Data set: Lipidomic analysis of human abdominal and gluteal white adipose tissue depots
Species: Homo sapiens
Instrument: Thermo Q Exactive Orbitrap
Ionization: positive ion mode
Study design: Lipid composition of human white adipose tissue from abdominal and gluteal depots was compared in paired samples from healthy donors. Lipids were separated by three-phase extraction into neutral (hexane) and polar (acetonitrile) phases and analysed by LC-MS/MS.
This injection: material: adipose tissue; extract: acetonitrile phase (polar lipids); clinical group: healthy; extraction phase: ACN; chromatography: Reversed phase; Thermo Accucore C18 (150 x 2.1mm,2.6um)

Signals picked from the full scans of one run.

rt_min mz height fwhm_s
32.87 482.8649 1.4e5 19
32.87 550.8525 1.3e5 19
32.87 618.8400 1.0e5 16
32.87 628.8598 7.1e4 21
32.87 624.7958 5.1e4 13
32.87 255.0636 4.4e4 24
32.87 647.2110 3.1e4 30
32.87 586.4700 2.8e4 65
32.91 306.8524 3.5e5 22
32.91 414.8772 1.5e5 22
32.91 560.8722 1.1e5 27
32.91 634.8174 7.5e4 16
32.91 448.7845 7.1e4 16
32.91 516.7724 5.8e4 16
32.91 702.8040 5.7e4 13
32.91 623.0633 4.9e4 30
32.91 390.8140 3.7e4 11
32.91 454.9128 3.2e4 11
32.91 514.3761 2.8e4 35
32.91 460.3282 2.7e4 98
32.91 638.4064 2.7e4 22
32.91 696.4399 2.5e4 30
32.96 284.8705 2.6e5 27
32.96 424.8978 2.0e5 30
32.96 278.9015 1.7e5 32
32.96 346.8892 1.7e5 24
32.96 498.8420 1.5e5 19
32.96 492.8853 1.4e5 22
32.96 404.8203 1.1e5 24
32.96 566.8296 1.0e5 19
32.96 426.8023 1.0e5 19
32.96 420.8342 8.8e4 19
32.96 488.8218 6.9e4 19
32.96 556.8095 5.3e4 16
32.96 322.8263 5.2e4 22
32.96 270.9716 5.0e4 44
32.96 640.7735 5.0e4 16
32.96 600.8830 4.8e4 44
32.96 656.0161 4.6e4 24
32.96 606.8664 4.3e4 14
